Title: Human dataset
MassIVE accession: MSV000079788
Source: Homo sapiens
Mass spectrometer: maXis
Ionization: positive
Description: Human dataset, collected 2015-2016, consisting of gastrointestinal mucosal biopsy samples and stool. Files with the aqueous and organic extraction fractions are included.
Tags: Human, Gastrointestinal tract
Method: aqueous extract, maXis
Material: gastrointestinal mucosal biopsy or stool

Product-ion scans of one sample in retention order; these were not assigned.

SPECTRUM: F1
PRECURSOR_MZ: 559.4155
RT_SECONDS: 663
Mass rel_int
559.415 100
248.980 11
184.892 11
519.267 10
214.128 9
514.801 9
313.212 9
294.118 9
334.152 9
182.983 8
418.824 8
158.961 8
195.939 8
230.060 8
272.869 8
450.320 8
513.823 8
195.203 8

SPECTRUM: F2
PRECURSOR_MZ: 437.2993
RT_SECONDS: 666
Mass rel_int
169.025 100
113.000 61
188.018 13
184.993 11
211.076 10
141.965 10
313.198 10
264.007 10
367.818 9
176.994 9
142.005 9
250.887 9
339.225 9
328.025 9
265.936 9
336.996 9
129.967 9
168.070 9

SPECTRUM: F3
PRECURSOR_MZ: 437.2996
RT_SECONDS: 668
Mass rel_int
169.026 100
113.001 65
171.034 14
102.883 12
241.126 12
120.034 12
259.165 12
315.165 12
139.077 11
240.075 11
147.081 11
184.017 11
282.163 11
250.034 11
188.179 11
110.999 10
151.994 10
159.967 10

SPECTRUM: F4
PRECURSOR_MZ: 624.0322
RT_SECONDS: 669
Mass rel_int
622.029 100
540.005 13
477.988 7
558.014 5
393.969 4
455.985 3
475.992 3
415.972 3
289.941 2
624.032 2
331.955 2

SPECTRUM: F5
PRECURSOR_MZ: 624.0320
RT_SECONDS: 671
Mass rel_int
622.029 100
540.006 15
477.989 6
393.968 5
455.987 4
475.993 4
558.015 4
541.006 3
624.031 3
415.972 2
331.953 2

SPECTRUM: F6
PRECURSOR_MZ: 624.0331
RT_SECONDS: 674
Mass rel_int
622.030 100
540.004 11
477.988 6
558.017 4
393.969 4
455.988 4
475.993 3
624.031 3
413.976 3
415.970 2

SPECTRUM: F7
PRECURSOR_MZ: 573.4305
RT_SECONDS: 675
Mass rel_int
573.432 100
490.008 11
423.880 10
428.858 9
428.998 8
169.058 8
173.078 8
321.252 8
204.885 8
176.978 8
318.951 8
494.798 8
253.817 7
281.957 7
439.245 7
447.305 7
255.317 7
449.026 7

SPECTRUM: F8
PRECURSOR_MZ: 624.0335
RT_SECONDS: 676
Mass rel_int
622.029 100
540.005 15
477.989 5
558.015 4
475.993 3
455.985 3
393.969 3
624.030 2
331.952 2
415.971 2
413.974 2

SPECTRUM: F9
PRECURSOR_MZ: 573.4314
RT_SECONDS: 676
Mass rel_int
573.432 100
457.124 12
431.348 11
144.084 11
112.120 11
305.253 11
213.042 10
406.757 10
120.087 10
204.981 9
337.200 9
205.014 9
360.898 9
122.068 9
228.946 9
278.888 8
101.072 8
459.410 8

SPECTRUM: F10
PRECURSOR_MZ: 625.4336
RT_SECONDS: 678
Mass rel_int
622.029 100
623.031 31
540.005 15
477.988 6
393.969 5
558.017 4
541.011 4
455.984 3
413.976 3
475.994 3
289.945 2

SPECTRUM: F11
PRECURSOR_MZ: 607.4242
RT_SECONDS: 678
Mass rel_int
351.226 100
310.159 98
188.010 91
170.002 74
347.187 49
184.016 48
329.173 47
202.029 39
129.969 35
141.970 32
311.162 30
159.978 28
212.050 28
346.193 28
198.031 27
328.180 26
113.975 26
127.992 26

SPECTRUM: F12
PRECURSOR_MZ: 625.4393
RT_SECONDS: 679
Mass rel_int
622.034 100
623.036 38
540.010 16
477.991 8
393.976 4
455.990 4
413.978 4
475.995 4
558.021 4
541.011 3
331.953 3
310.161 2
289.943 2
559.023 2

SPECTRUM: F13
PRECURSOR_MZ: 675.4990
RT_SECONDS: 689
Mass rel_int
675.501 100
170.003 14
184.072 11
300.875 9
273.802 9
209.091 8
268.141 7
292.195 7
381.298 7
179.028 7
197.026 7
349.186 7
313.267 7
184.014 7
544.989 7
212.031 6
326.996 6
409.033 6

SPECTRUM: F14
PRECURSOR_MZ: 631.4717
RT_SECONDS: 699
Mass rel_int
631.475 100
95.038 14
360.316 14
587.722 14
301.141 13
238.060 13
197.062 12
132.014 12
152.173 12
149.026 12
596.351 12
550.805 12
251.054 11
295.237 11
313.197 11
404.075 11
323.222 11
336.174 11

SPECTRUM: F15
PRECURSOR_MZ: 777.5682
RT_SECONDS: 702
Mass rel_int
777.567 100
184.072 48
591.529 14
302.156 10
619.908 10
135.039 10
343.202 10
116.073 9
528.772 9
774.650 9
410.711 9
589.767 9
504.301 9
243.139 8
338.299 8
362.285 8
613.486 8
341.881 8

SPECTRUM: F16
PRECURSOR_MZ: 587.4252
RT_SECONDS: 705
Mass rel_int
587.422 100
299.125 47
300.129 17
558.000 9
163.010 9
134.029 8
464.005 8
382.822 8
414.026 8
585.173 7
209.072 7
413.201 7
258.996 7
503.787 7
496.829 7
279.063 6
215.110 6
228.111 6

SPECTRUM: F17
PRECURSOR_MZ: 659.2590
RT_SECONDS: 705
Mass rel_int
659.262 100
324.171 17
301.116 13
355.137 11
616.146 11
160.908 10
301.192 10
305.888 10
207.133 9
385.257 9
362.389 9
574.061 9
303.050 9
322.178 9
221.051 9
402.743 8
518.749 8
183.003 8

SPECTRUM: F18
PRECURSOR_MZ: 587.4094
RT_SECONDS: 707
Mass rel_int
587.409 100
557.983 21
299.117 18
336.938 16
169.073 15
203.976 14
156.012 13
212.246 13
188.088 13
344.939 12
345.164 12
162.960 12
180.084 12
526.957 12
133.079 11
369.853 11
495.067 11
163.153 11

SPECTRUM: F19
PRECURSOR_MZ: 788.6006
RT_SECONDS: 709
Mass rel_int
184.069 100
605.532 31
606.538 12
788.598 11
185.070 11
266.253 5
341.293 5
135.115 4
350.265 4
603.515 4
352.279 4
786.589 4
265.248 4
607.535 4
124.999 3
186.077 3
368.830 3
368.998 3

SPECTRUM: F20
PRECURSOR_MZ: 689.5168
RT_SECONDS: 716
Mass rel_int
689.515 100
378.450 8
184.074 8
520.250 7
141.164 7
107.057 6
138.052 6
483.251 6
647.488 6
397.228 6
448.302 6
570.274 6
191.128 5
229.925 5
652.658 5
118.074 5
450.877 5
521.988 5

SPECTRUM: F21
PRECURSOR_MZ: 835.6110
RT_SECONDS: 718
Mass rel_int
835.609 100
184.072 16
216.099 11
240.130 11
164.918 10
367.689 10
104.106 10
276.109 9
242.133 9
417.219 9
553.482 8
691.829 8
651.530 8
184.886 8
547.651 8
105.068 8
118.972 8
223.092 8

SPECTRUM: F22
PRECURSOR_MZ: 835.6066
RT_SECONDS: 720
Mass rel_int
835.612 100
184.071 24
577.517 16
528.261 15
244.132 15
755.052 12
157.975 12
543.273 12
145.102 12
164.920 12
235.105 11
280.147 11
344.223 11
737.351 11
147.084 11
298.151 11
526.371 11
169.139 10

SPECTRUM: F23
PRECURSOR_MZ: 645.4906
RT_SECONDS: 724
Mass rel_int
645.490 100
115.965 39
195.921 27
215.933 22
213.931 19
156.992 15
236.947 15
254.954 13
197.913 12
423.258 11
117.961 10
310.152 10
369.360 9
453.276 9
338.870 8
438.247 8
233.064 8
397.239 8

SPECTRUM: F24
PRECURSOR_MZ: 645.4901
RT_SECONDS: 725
Mass rel_int
645.488 100
236.945 68
213.930 41
115.963 34
238.945 30
195.920 27
156.992 20
231.943 19
254.954 19
214.932 18
453.281 18
117.961 17
211.929 17
234.940 17
443.279 15
192.925 15
197.922 14
215.920 13

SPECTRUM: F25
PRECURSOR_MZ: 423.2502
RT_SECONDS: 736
Mass rel_int
189.006 100
158.994 73
185.010 55
173.009 55
341.199 46
170.995 45
153.018 40
227.056 38
131.001 37
190.999 35
142.998 34
184.985 32
186.982 29
199.006 29
241.075 28
209.084 26
171.994 26
177.006 25

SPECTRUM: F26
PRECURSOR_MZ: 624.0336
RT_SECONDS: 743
Mass rel_int
622.031 100
540.008 15
477.990 8
558.016 6
475.996 5
393.970 5
455.989 4
415.973 3
624.035 3
541.011 3
413.978 2
331.952 2

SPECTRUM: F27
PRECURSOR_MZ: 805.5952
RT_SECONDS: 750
Mass rel_int
805.597 100
184.072 78
185.076 17
109.099 15
802.963 13
687.395 12
184.894 12
671.066 12
593.067 12
361.883 12
145.171 11
165.096 11
539.175 11
125.004 11
301.278 11
704.975 11
749.484 11
486.125 10

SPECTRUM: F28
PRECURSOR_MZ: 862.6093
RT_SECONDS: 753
Mass rel_int
264.265 100
520.502 50
265.266 30
282.278 20
521.504 19
252.266 19
844.605 12
502.495 10
490.488 10
266.278 9
256.258 8
503.501 7
846.606 7
522.510 7
184.066 7
247.236 7
283.275 6
860.063 6

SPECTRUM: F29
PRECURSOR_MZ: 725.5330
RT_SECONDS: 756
Mass rel_int
542.474 100
725.538 80
666.464 66
543.474 42
146.977 34
667.466 33
185.072 30
184.070 29
544.483 20
520.493 12
240.801 11
291.181 11
654.097 11
109.100 10
215.112 10
337.263 10
206.050 9
437.201 9

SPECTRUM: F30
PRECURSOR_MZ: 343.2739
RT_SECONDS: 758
Mass rel_int
184.067 100
264.259 54
124.994 38
265.264 25
185.067 16
340.281 9
211.220 9
240.227 9
301.129 8
155.063 7
256.256 7
115.956 7
230.889 7
98.981 7
286.815 7
323.323 7
96.075 7
160.970 7

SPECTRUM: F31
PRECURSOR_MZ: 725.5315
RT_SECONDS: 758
Mass rel_int
542.471 100
666.460 84
667.463 32
725.533 29
146.977 28
543.474 27
184.068 16
544.480 12
520.484 10
521.493 8
184.883 8
668.454 6
666.566 6
185.071 6
540.268 5
144.055 5
387.221 5
470.276 5

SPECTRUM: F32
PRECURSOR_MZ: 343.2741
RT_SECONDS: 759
Mass rel_int
264.260 100
184.067 94
124.994 50
185.071 48
265.264 24
166.053 16
256.256 13
137.959 12
109.105 12
197.190 11
341.354 11
186.066 11
134.977 10
276.897 10
215.856 9
301.204 9
148.995 9
93.067 9

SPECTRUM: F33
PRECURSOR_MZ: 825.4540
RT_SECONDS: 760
Mass rel_int
305.970 100
184.067 62
648.462 21
306.969 20
825.458 17
307.976 16
725.518 10
104.103 9
246.020 9
308.283 8
433.356 8
571.225 8
166.935 7
695.268 7
318.118 7
159.109 7
360.302 7
701.435 7

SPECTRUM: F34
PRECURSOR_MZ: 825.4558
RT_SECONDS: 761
Mass rel_int
305.970 100
184.065 27
306.971 19
206.048 19
825.453 14
306.013 10
707.532 10
104.105 9
649.473 8
540.456 8
146.979 7
521.239 7
273.982 6
372.995 6
303.972 6
267.152 6
246.899 6
373.207 6

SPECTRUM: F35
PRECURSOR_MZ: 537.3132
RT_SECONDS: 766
Mass rel_int
537.310 100
268.945 14
302.002 12
264.268 10
175.135 10
387.746 10
310.175 9
369.749 9
506.367 9
201.006 9
235.079 9
293.156 9
376.013 9
239.950 9
193.981 8
257.889 8
323.921 8
115.076 8

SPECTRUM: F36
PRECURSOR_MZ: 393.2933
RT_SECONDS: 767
Mass rel_int
149.021 100
150.024 17
167.032 17
116.971 16
393.290 16
313.156 11
177.008 11
173.009 9
170.992 8
175.993 8
331.174 8
156.985 8
158.993 8
188.031 7
199.025 7
361.783 7
151.146 7
177.167 7

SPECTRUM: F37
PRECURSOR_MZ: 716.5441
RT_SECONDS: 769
Mass rel_int
264.260 100
252.260 40
184.063 26
265.261 16
536.482 15
518.480 15
282.269 13
698.540 12
506.470 12
713.981 11
519.490 10
133.082 10
579.518 9
153.043 9
111.115 9
175.126 9
264.314 8
576.887 8

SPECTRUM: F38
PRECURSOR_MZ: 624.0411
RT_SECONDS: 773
Mass rel_int
622.037 100
540.013 14
558.024 6
477.995 4
393.974 4
475.999 3
413.978 3
455.991 3
624.041 3
541.016 2
415.980 2

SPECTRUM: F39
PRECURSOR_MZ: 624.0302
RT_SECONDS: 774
Mass rel_int
622.026 100
540.003 16
477.987 5
558.013 4
624.031 4
393.967 4
475.990 4
413.974 3
415.972 3
541.005 3
455.986 2
331.952 2

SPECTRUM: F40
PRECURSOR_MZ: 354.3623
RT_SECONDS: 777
Mass rel_int
184.068 100
354.361 91
284.286 55
124.997 12
285.288 11
230.128 8
225.172 7
163.103 6
290.884 6
95.084 5
213.115 5
98.980 5
149.068 5
105.871 5
109.098 5
185.071 5
256.269 5
119.079 5

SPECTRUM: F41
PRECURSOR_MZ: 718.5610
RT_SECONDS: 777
Mass rel_int
184.067 100
538.504 45
556.512 16
272.254 13
539.506 13
284.287 13
266.275 12
117.098 7
339.281 6
133.084 6
285.295 6
124.996 5
574.474 5
521.499 5
177.113 5
557.526 5
554.342 5
124.087 5

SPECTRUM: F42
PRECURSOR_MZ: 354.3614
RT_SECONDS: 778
Mass rel_int
184.068 100
354.361 28
124.996 22
284.283 9
264.260 9
104.102 9
183.955 6
299.789 5
285.285 5
98.982 5
162.079 5
105.032 5
190.132 5
266.276 5
231.906 4
95.088 4
148.126 4
149.029 4

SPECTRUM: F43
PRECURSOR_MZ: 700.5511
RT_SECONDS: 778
Mass rel_int
184.068 100
264.260 49
252.262 13
520.492 13
265.265 11
683.548 6
521.493 6
282.273 5
698.462 5
502.479 4
284.800 4
698.964 3
266.269 3
151.085 3
283.275 3
327.217 3
282.320 3
331.207 3

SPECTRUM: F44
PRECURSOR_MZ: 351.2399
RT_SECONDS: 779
Mass rel_int
184.068 100
264.262 25
124.995 18
185.072 10
230.128 10
152.022 8
292.163 8
141.087 8
344.291 7
313.193 7
136.818 7
142.994 7
133.096 7
166.061 7
256.259 7
265.265 7
349.178 7
126.010 7

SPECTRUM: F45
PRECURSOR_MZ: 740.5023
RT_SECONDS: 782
Mass rel_int
599.488 100
600.485 67
184.068 43
601.492 38
161.122 20
306.269 19
737.133 19
663.442 17
579.353 17
556.488 16
186.084 15
329.191 15
205.876 15
444.662 15
586.359 15
204.999 15
105.073 14
257.182 14

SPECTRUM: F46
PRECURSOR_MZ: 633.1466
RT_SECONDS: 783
Mass rel_int
633.148 100
223.061 19
301.058 16
299.062 15
357.064 14
264.271 13
358.071 12
207.029 12
343.019 12
355.069 12
361.025 10
229.012 10
228.021 9
153.054 9
283.047 9
545.434 9
223.082 9
109.095 9

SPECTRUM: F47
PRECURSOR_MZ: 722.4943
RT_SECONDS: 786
Mass rel_int
359.249 100
184.070 70
266.275 34
279.260 34
360.255 29
720.994 22
720.477 21
151.115 21
364.250 20
145.099 18
185.074 18
283.247 18
171.110 18
373.329 18
121.098 18
163.112 17
542.478 17
581.478 17

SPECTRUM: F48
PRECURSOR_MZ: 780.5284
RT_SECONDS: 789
Mass rel_int
184.068 100
778.511 40
146.978 32
780.529 16
595.459 16
141.158 11
185.071 10
720.436 10
719.442 10
177.104 10
264.262 9
573.467 9
488.092 8
363.265 8
135.117 8
597.557 7
778.043 7
596.461 7

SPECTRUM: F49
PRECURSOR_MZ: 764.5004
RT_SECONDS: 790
Mass rel_int
184.069 100
623.487 22
624.485 21
185.072 18
625.495 14
577.506 9
762.590 7
578.510 6
762.502 5
199.201 5
166.080 5
406.222 5
365.781 5
325.215 5
368.271 5
719.986 5
354.287 4
76.044 4

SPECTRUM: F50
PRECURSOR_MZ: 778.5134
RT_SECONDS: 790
Mass rel_int
184.068 100
146.978 15
778.515 15
186.073 12
597.469 10
720.449 9
775.482 9
719.442 9
721.450 7
613.737 7
243.140 7
339.271 7
144.073 7
172.105 6
595.457 6
122.067 6
228.162 6
340.285 6

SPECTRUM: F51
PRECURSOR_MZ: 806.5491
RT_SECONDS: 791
Mass rel_int
184.069 100
806.552 9
185.072 9
146.977 7
207.996 7
283.985 6
301.211 6
745.443 6
249.916 6
625.499 5
804.531 5
182.026 5
147.981 5
144.076 5
149.969 5
496.802 5
217.113 5
293.710 5

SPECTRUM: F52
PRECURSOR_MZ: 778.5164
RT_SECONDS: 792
Mass rel_int
184.070 100
778.523 16
146.978 14
573.478 12
339.282 10
719.444 9
177.106 8
337.263 7
596.453 6
720.450 6
776.177 5
228.166 5
595.458 5
145.039 5
191.132 5
240.223 5
185.185 5
166.086 5

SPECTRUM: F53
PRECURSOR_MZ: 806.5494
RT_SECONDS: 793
Mass rel_int
184.069 100
146.979 14
804.532 9
622.466 8
124.997 7
185.071 7
329.183 7
625.506 7
141.160 6
621.463 6
574.873 6
755.164 6
623.483 6
452.804 6
299.131 5
230.150 5
749.848 5
796.167 5

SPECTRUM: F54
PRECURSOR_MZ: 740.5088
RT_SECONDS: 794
Mass rel_int
599.491 100
184.070 51
600.493 37
330.271 25
313.267 23
740.506 20
123.115 18
141.162 17
367.269 16
239.225 15
695.441 13
602.484 13
282.269 12
157.099 12
361.261 12
708.966 12
609.401 11
714.959 11

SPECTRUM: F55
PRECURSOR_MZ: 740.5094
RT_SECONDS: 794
Mass rel_int
599.494 100
600.497 88
313.273 31
330.271 29
184.071 28
239.231 25
109.103 23
314.268 22
133.098 22
601.501 22
119.082 21
682.779 20
164.004 19
243.205 18
95.087 15
373.226 14
158.088 13
257.176 13

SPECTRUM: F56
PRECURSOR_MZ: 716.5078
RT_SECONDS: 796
Mass rel_int
575.491 100
184.069 72
576.497 48
185.074 11
577.501 9
263.230 8
105.068 6
229.210 6
121.100 6
713.471 6
175.144 5
117.087 5
337.268 4
151.142 4
53.973 4
199.091 4
173.093 4
265.290 4

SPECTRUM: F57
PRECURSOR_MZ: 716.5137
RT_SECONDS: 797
Mass rel_int
575.498 100
576.500 34
184.071 31
577.497 13
239.233 8
123.113 6
95.083 6
313.269 6
337.264 5
117.090 5
306.274 4
319.260 4
311.254 4
107.083 4
109.101 3
240.236 3
133.099 3
263.235 3

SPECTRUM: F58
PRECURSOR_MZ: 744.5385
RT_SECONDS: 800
Mass rel_int
184.069 100
385.268 21
602.505 12
601.509 6
603.513 5
364.258 5
279.265 5
744.537 5
117.090 4
185.071 4
133.096 4
141.159 4
266.278 4
171.115 4
742.511 4
145.100 4
121.102 3
642.917 3

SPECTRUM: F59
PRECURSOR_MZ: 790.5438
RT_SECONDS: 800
Mass rel_int
184.070 100
605.537 28
606.541 14
605.608 11
141.159 10
186.073 10
185.072 9
603.512 9
648.477 7
647.491 6
228.176 6
788.605 6
352.276 6
247.241 6
373.775 5
547.311 5
165.164 5
632.402 5

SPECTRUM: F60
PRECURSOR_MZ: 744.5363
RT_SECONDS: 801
Mass rel_int
184.069 100
601.505 27
385.262 16
744.528 11
133.084 8
602.506 8
185.072 8
364.246 7
279.265 7
603.520 6
109.095 5
743.004 5
482.307 4
117.087 4
177.105 4
306.281 4
265.245 4
251.036 4
